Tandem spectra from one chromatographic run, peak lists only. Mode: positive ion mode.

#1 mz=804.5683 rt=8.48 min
strong (>30%): 117.0910 184.0714 800.5024 800.9963 801.5626 802.5230 802.5569 803.0159
medium (5-30%): 802.0288 804.5675

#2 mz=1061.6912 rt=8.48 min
strong (>30%): 1061.6963
medium (5-30%): 227.1996 1057.6677 1058.6536 1058.7458
weak (<5%): 228.2049 237.1489 357.1881 722.9682 1059.7123

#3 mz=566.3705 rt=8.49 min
strong (>30%): 566.3715
medium (5-30%): 227.2006
weak (<5%): 295.1841 365.1631 411.3573 563.8912 564.3644 564.4061 564.4492 564.8510

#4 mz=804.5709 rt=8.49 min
strong (>30%): 184.0719 244.1624 800.5395 801.5561 802.5341
medium (5-30%): 117.0886 273.1833 801.0133 802.6375 803.0130

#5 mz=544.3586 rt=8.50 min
strong (>30%): 544.3567
weak (<5%): 95.0836 146.9785 215.1409 227.2014 295.2034 411.3945 516.8460 541.3829 542.3819

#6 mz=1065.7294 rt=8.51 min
strong (>30%): 1065.7294
medium (5-30%): 227.2030
weak (<5%): 228.2036 309.2784 1061.7052 1061.7820 1062.1582 1062.6278 1062.7665 1063.7045

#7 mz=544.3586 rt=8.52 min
strong (>30%): 544.3600
weak (<5%): 98.9816 196.1578 227.2034 257.1691 309.1833 541.3632 541.4099 541.4371 542.8313

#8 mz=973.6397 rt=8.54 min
strong (>30%): 973.6432
medium (5-30%): 969.6141 970.6301 970.6888 971.6018 971.7004
weak (<5%): 227.1998 890.5624 969.6828 971.1163

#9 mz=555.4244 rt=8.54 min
strong (>30%): 555.4220
medium (5-30%): 93.0676 107.0930 345.2050 553.4252
weak (<5%): 147.1165 243.2060 272.9761 305.0799 552.8303

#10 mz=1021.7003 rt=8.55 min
strong (>30%): 1021.7017
weak (<5%): 227.1999 228.1996 309.2763 1017.6841 1017.7366 1018.6635 1018.7463 1019.6486 1020.1683

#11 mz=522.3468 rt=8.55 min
strong (>30%): 522.3459
medium (5-30%): 227.1991 283.2709 327.1963 488.3088
weak (<5%): 237.1882 271.0922 358.0407 481.3792 519.3627

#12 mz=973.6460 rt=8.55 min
strong (>30%): 973.6477
medium (5-30%): 199.1390 227.1972 228.2011 969.5999 970.0886 970.6407 971.1168 971.6257 971.6978

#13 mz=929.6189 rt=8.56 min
strong (>30%): 929.6172
medium (5-30%): 926.5887 926.6576 927.6669
weak (<5%): 311.2934 925.6113 926.0924 927.1060 927.5889 928.0883

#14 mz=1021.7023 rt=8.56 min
strong (>30%): 1021.7062
medium (5-30%): 227.1983 1017.6743
weak (<5%): 341.2978 787.5063 1018.7148 1019.1390 1019.6379 1019.7197 1020.1793

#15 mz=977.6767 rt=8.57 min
strong (>30%): 977.6762
weak (<5%): 175.1088 227.1981 228.2061 547.3906 973.6418 974.6389 975.6159 975.6461 975.6721

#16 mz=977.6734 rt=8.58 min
strong (>30%): 977.6759
weak (<5%): 227.1986 228.2042 777.4908 973.6386 973.6987 974.6429 974.7211 975.6217 975.6608

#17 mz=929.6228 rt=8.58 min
strong (>30%): 929.6171
medium (5-30%): 309.2783 321.2327 908.5883 925.5712 925.6389 926.5920 926.6415 927.6718
weak (<5%): 927.1136

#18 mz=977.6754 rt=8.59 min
strong (>30%): 977.6754
weak (<5%): 227.1994 973.6457 973.7202 974.6217 974.7337 975.1183 975.6467 975.7003 975.7409

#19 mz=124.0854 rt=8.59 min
strong (>30%): 124.0857
weak (<5%): 83.0566 84.0455 113.9617 115.9398

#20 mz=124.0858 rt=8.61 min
strong (>30%): 124.0861
weak (<5%): 83.0593 84.9440 113.0133

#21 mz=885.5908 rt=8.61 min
strong (>30%): 885.5935
medium (5-30%): 87.0429 309.2792 881.5882 881.6537 882.5681 883.6174 883.7997
weak (<5%): 347.2121 884.0775

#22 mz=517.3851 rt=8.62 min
strong (>30%): 233.1146 517.3837
medium (5-30%): 209.1488 234.1186 235.1286 251.1248 367.9529 510.9536 514.9932 515.2238

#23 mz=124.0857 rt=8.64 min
strong (>30%): 124.0854
weak (<5%): 83.0607 89.9396

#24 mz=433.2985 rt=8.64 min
strong (>30%): 433.2993
medium (5-30%): 164.9828 179.0002 180.9790 194.9858 197.0100 198.9768 210.9908 213.0038 425.3081

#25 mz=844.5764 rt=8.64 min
strong (>30%): 841.5707 844.5815
medium (5-30%): 184.0736 759.4906 842.0312 842.5717
weak (<5%): 840.5349 840.5674 840.6262 841.0482

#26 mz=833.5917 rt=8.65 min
strong (>30%): 117.0867 184.0712 186.1224 215.1456 829.5763 830.5220 830.5551 831.0241 831.5521 831.5958

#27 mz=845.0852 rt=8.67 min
strong (>30%): 843.5760 845.0845
medium (5-30%): 184.0722 309.2737 841.5704 842.0430 842.0901 842.5258 842.6016 843.0854

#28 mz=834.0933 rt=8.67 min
strong (>30%): 175.1332 186.1230 215.1367 244.1694 679.4689 830.5381 831.0491 831.5455 832.0656 832.5663

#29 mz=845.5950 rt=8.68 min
strong (>30%): 845.5919
medium (5-30%): 184.0706 842.5740 842.6255 843.5773 844.0647
weak (<5%): 309.2766 841.5081 841.6577 842.1018

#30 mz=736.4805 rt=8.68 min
strong (>30%): 733.4775 736.4841
medium (5-30%): 117.0902 283.2773 307.2625 309.2812 310.2929 311.3007 734.4704 734.5150

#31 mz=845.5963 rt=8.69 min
strong (>30%): 845.5955
medium (5-30%): 844.0733
weak (<5%): 184.0716 227.1996 841.5433 841.6437 842.5532 842.6060 842.6459 843.5604

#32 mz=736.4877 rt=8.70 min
strong (>30%): 736.4830
medium (5-30%): 133.0851 309.2755 732.9774 733.4508 733.4920 733.5609 733.9792 734.3145 734.4778

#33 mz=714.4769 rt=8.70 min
strong (>30%): 711.4566 711.9700 714.4705
medium (5-30%): 163.1409 305.2484 309.2798 387.2264 693.6904 711.5252 712.4568

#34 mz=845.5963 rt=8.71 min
strong (>30%): 845.5971
weak (<5%): 184.0698 228.2020 841.5870 841.6420 842.5539 842.6540 843.5681 843.6596 844.0685

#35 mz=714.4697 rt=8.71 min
strong (>30%): 711.4650 714.4700
medium (5-30%): 161.1091 296.2111 711.5370 711.9443 711.9784 712.4411 712.4871 712.5215

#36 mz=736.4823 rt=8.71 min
strong (>30%): 736.4847
medium (5-30%): 243.1705 367.3487 411.3228 505.3392 716.4984 732.9811 733.4704 733.9932 734.4571

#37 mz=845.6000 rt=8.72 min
strong (>30%): 845.5967
medium (5-30%): 184.0701 842.6339 843.5701 844.0792
weak (<5%): 227.1975 309.2769 841.6064 842.5092 842.5640

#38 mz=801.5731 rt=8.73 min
strong (>30%): 801.5689
medium (5-30%): 184.0723 798.0021 798.5234 799.0264 799.4892 799.5436
weak (<5%): 309.2855 799.6040 799.6521

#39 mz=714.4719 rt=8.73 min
strong (>30%): 714.4745
medium (5-30%): 175.1130 309.2804 711.4513 711.4902 711.5447 712.3672 712.4481 712.4849 712.9567

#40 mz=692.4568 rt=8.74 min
strong (>30%): 689.4800 692.4622
medium (5-30%): 305.2566 309.2768 689.4261 689.9181 689.9603 690.4598 690.5236 690.9305

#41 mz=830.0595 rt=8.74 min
strong (>30%): 184.0737 826.0472 826.5475 827.0555 827.5853 828.0231 830.0634
medium (5-30%): 185.0746 309.2809 828.5248

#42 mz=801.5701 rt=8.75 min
strong (>30%): 801.5693
medium (5-30%): 184.0724
weak (<5%): 227.1986 309.2764 797.6159 798.5383 799.5148 799.5834 799.6656 800.0363

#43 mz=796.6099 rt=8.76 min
strong (>30%): 184.0737 227.1965 769.0034 793.5803
medium (5-30%): 309.2786 679.4633 736.4791 792.5284 794.0065 794.5243

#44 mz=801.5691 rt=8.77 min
strong (>30%): 801.5693
medium (5-30%): 184.0735 798.5768 799.5653 799.6669
weak (<5%): 283.2591 311.2863 797.5078 797.5953 798.6155

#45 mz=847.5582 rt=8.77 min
strong (>30%): 845.5688 846.0326 847.5514
medium (5-30%): 309.2808 843.6065 844.0706 844.4896 844.5498 844.5849 845.0970

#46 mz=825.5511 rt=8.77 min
strong (>30%): 184.0736 823.5349 824.0338 825.5447
medium (5-30%): 308.2692 309.2875 822.0369 822.5289 822.5657 823.0239

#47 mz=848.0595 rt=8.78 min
strong (>30%): 184.0733 844.5791 845.0748 845.5875 846.5550 848.0593
medium (5-30%): 844.5619 845.5135 846.0203 846.0745

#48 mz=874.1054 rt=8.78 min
strong (>30%): 870.0806 870.5794 871.5482 871.6099 872.5804 874.1026
medium (5-30%): 869.5804 871.0698 871.1257 872.0802

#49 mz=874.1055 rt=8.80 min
strong (>30%): 870.0735 871.6175 872.5933 874.1028
medium (5-30%): 869.5797 870.5793 870.6381 871.0723 871.1192 871.5526

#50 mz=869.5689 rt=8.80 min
strong (>30%): 867.0725 867.6067 869.5750
medium (5-30%): 309.2780 311.2910 781.5236 865.5573 866.5569 866.6688 868.0681

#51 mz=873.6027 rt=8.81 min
strong (>30%): 869.5746 870.0727 873.6049
medium (5-30%): 309.2806 870.5716 871.0639 871.6179 872.0496
weak (<5%): 310.2808 870.4865

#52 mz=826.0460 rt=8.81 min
strong (>30%): 826.0473
medium (5-30%): 101.0594 184.0697 307.2613 309.2747 822.5253 823.0419 823.5408 823.5732 824.0329

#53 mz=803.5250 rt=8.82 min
strong (>30%): 184.0715 801.5516 803.5287
medium (5-30%): 309.2730 800.0224 800.5182 800.5880 800.6688 800.9935 802.0156

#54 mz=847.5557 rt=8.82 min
strong (>30%): 845.5830 847.5604
medium (5-30%): 117.0875 184.0751 233.1764 309.2785 843.5515 844.5832 845.0879 846.0344

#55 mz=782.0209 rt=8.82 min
strong (>30%): 779.5057 780.0042 782.0208
medium (5-30%): 184.0666 307.2594 309.2798 310.2841 778.0221 778.5476 780.5091

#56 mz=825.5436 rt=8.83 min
strong (>30%): 184.0722 309.2776 825.5461
medium (5-30%): 821.5634 822.1618 822.5195 822.5795 823.0790 823.5226 823.5563

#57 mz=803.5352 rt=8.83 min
strong (>30%): 801.5433 803.5275
medium (5-30%): 184.0742 307.2586 309.2746 310.2798 799.5262 800.0211 801.0504 802.0255

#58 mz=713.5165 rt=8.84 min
strong (>30%): 713.5173
medium (5-30%): 710.4626 711.4868
weak (<5%): 133.0847 283.2632 309.2792 710.6044 710.9574 711.4271 711.9827

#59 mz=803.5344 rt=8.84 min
strong (>30%): 803.5368
medium (5-30%): 184.0718 307.2616 309.2790 799.5764 800.5168 801.0236 801.5354 801.6439 802.0131

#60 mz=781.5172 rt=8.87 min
strong (>30%): 781.5164
medium (5-30%): 184.0723 307.2613 309.2746 777.4844 778.5098 779.0353 779.4932 779.5635 780.0055

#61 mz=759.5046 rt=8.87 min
strong (>30%): 759.5071
medium (5-30%): 133.0853 309.2777 755.9924 756.4897 756.9944 757.5087 757.5640 757.9854
weak (<5%): 307.2581

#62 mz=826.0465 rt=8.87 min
strong (>30%): 824.5344 826.0466
medium (5-30%): 101.0575 184.0717 307.2634 309.2773 747.0015 823.0444 823.5389 823.5969

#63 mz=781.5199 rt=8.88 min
strong (>30%): 781.5154
medium (5-30%): 184.0736 307.2618 309.2791 777.5135 778.0443 778.5178 779.0441 779.4826 779.5336

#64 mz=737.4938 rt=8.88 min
strong (>30%): 737.4892
medium (5-30%): 283.2610 307.2608 309.2757 544.5050 648.3841 734.5068 734.9813 735.4749 735.9792

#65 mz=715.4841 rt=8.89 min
strong (>30%): 713.4655 713.9636 715.4805
medium (5-30%): 307.2649 309.2846 712.9656 713.5135 713.5580 713.7582
weak (<5%): 283.2674

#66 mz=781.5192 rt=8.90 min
strong (>30%): 781.5187
medium (5-30%): 307.2659 309.2780 323.2563 778.5077 779.5088 779.5465 780.0073
weak (<5%): 777.5617 779.0261

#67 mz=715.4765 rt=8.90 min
strong (>30%): 713.4643 715.4787
medium (5-30%): 200.0968 307.2658 309.2750 351.2115 712.4574 712.5162 713.5276 713.9741

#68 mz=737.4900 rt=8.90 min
strong (>30%): 737.4932
medium (5-30%): 307.2600 309.2775 453.3552 485.2890 735.0098 735.4711 735.5314 735.9845
weak (<5%): 733.9695

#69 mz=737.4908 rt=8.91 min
strong (>30%): 737.4927
medium (5-30%): 307.2621 309.2762 734.5051 735.0010 735.4744 735.5239 735.9792
weak (<5%): 308.2710 733.9799

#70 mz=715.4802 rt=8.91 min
strong (>30%): 715.4781
medium (5-30%): 307.2628 309.2810 310.2829 323.2563 713.3368 713.4527 713.5221 713.9741
weak (<5%): 265.2533

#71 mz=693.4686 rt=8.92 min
strong (>30%): 691.4399 691.4834 693.4710
medium (5-30%): 283.2658 309.2769 497.8206 666.5791 690.4824 690.9498 691.9570

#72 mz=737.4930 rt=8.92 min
strong (>30%): 737.4931
medium (5-30%): 307.2610 308.2682 309.2829 734.9965 735.4812 735.9908
weak (<5%): 87.0422 733.9871 734.5023

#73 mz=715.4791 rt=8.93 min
strong (>30%): 715.4778
medium (5-30%): 307.2636 308.2670 309.2771 703.4719 712.5060 713.0150 713.4583 713.5071 713.9699

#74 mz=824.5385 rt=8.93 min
strong (>30%): 309.2754 737.4883 824.5375
medium (5-30%): 184.0735 323.2562 737.9855 821.5370 821.5906 822.0205 822.5450

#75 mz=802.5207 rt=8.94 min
strong (>30%): 309.2744 802.5254
medium (5-30%): 184.0712 283.2679 310.2806 323.2674 715.9869 799.6104 800.0253 800.5121

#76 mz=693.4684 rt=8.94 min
strong (>30%): 693.4638
medium (5-30%): 123.0384 127.0695 186.1233 309.2805 690.4376 690.9824 691.4608 691.5044 691.9534

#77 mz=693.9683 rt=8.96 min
strong (>30%): 693.9652
medium (5-30%): 307.2716 309.2643 310.2888 505.3534 598.6853 690.5096 691.4473 691.9623 692.4556

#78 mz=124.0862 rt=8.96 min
strong (>30%): 124.0856
weak (<5%): 83.0600 107.0573 115.9646 121.9612

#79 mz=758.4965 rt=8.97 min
strong (>30%): 758.4983
medium (5-30%): 133.1034 175.1305 309.2792 323.2687 748.0131 755.5287 755.5904 756.0285 756.5163

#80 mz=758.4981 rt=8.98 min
strong (>30%): 758.4977
medium (5-30%): 309.2865 323.2543 754.5837 755.5009 755.9935 756.5042 756.5532
weak (<5%): 175.1302 307.2613

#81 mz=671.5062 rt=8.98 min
strong (>30%): 671.5060
medium (5-30%): 89.0588 307.1175 309.2703 598.4539 668.3709 668.4324 669.3907 669.4404 669.4874

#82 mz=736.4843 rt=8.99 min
strong (>30%): 736.4856
medium (5-30%): 133.0724 307.2590 309.2787 323.2520 733.4813 733.5175 733.9694 734.4601 734.4932

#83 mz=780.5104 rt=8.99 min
strong (>30%): 777.5342 780.5073
medium (5-30%): 309.2783 692.4641 714.9783 748.5193 776.5209 776.5936 778.0180 778.5190

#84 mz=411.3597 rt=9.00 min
strong (>30%): 411.3605
weak (<5%): 86.0970 95.0851 131.0851 147.1276 176.1001 306.3206 352.3978 362.7682 409.2698

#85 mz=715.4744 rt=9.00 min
strong (>30%): 715.4771
medium (5-30%): 309.2813 712.5164 713.0081 713.5337
weak (<5%): 89.0607 307.2643 311.2885 695.4878 712.4772

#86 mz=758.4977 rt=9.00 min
strong (>30%): 758.4935
medium (5-30%): 283.2585 309.2803 323.2538 755.4926 755.5276 755.5844 756.4666 756.5203 756.6093

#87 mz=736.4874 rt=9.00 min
strong (>30%): 736.4857
medium (5-30%): 163.1505 177.1124 202.1733 309.2760 323.2610 693.4659 733.5753 734.0070 734.5302

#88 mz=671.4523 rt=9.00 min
strong (>30%): 309.2797 671.4495
medium (5-30%): 115.0777 310.2840 323.2580 489.3156 668.4863 669.3188 669.4589 669.5092

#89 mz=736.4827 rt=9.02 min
strong (>30%): 736.4781
medium (5-30%): 117.0890 309.2748 310.2804 323.2552 733.5493 734.4799
weak (<5%): 261.2166 679.4459 733.5084

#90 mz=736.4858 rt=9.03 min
strong (>30%): 736.4848
medium (5-30%): 133.0850 283.2679 309.2769 323.2585 733.5039 733.5541 734.0192 734.5205 734.9749

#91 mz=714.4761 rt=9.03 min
strong (>30%): 714.4735
medium (5-30%): 121.1021 307.2660 309.2739 323.2552 711.3376 711.4806 711.5295 712.5056 712.9656

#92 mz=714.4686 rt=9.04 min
strong (>30%): 714.4727
medium (5-30%): 323.2610 711.5308 711.5801 711.9340 712.4963
weak (<5%): 145.0804 309.2823 711.3714 712.4340

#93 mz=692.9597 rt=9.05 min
strong (>30%): 692.9598
medium (5-30%): 163.0659 183.1365 323.2468 323.3277 362.9619 417.2807 689.4409 689.4925 690.4970

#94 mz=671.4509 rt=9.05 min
strong (>30%): 671.4553
medium (5-30%): 179.1462 307.2685 353.2399 389.2286 413.2593 588.4979 654.9209 669.3334 669.5140

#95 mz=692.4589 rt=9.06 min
strong (>30%): 692.4593
medium (5-30%): 93.0694 117.0893 145.0846 280.2355 309.2766 312.3043 689.4664 689.4976 690.4897

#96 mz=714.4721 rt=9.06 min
strong (>30%): 714.4692
medium (5-30%): 95.0833 309.2777 323.2601 331.2324 406.3504 429.1727 521.3494 711.9962 712.4932

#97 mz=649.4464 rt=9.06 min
strong (>30%): 190.1488 264.2662 265.2705 309.2810 411.3662 495.4040 531.4644 646.4263 646.4722 647.4417

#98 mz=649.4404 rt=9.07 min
strong (>30%): 649.4415
medium (5-30%): 230.0771 264.2773 265.2688 308.6624 309.2976 389.2332 496.8330 646.4182 647.4686

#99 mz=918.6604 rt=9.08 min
strong (>30%): 677.9780 789.9926 915.0952 918.6612
medium (5-30%): 89.0588 565.9646 914.6202 915.2536 915.6376 916.6076

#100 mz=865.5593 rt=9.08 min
strong (>30%): 121.1003 175.1302 233.1809 309.2738 779.0424 781.0134 782.0258 862.5573 862.6074 863.5908
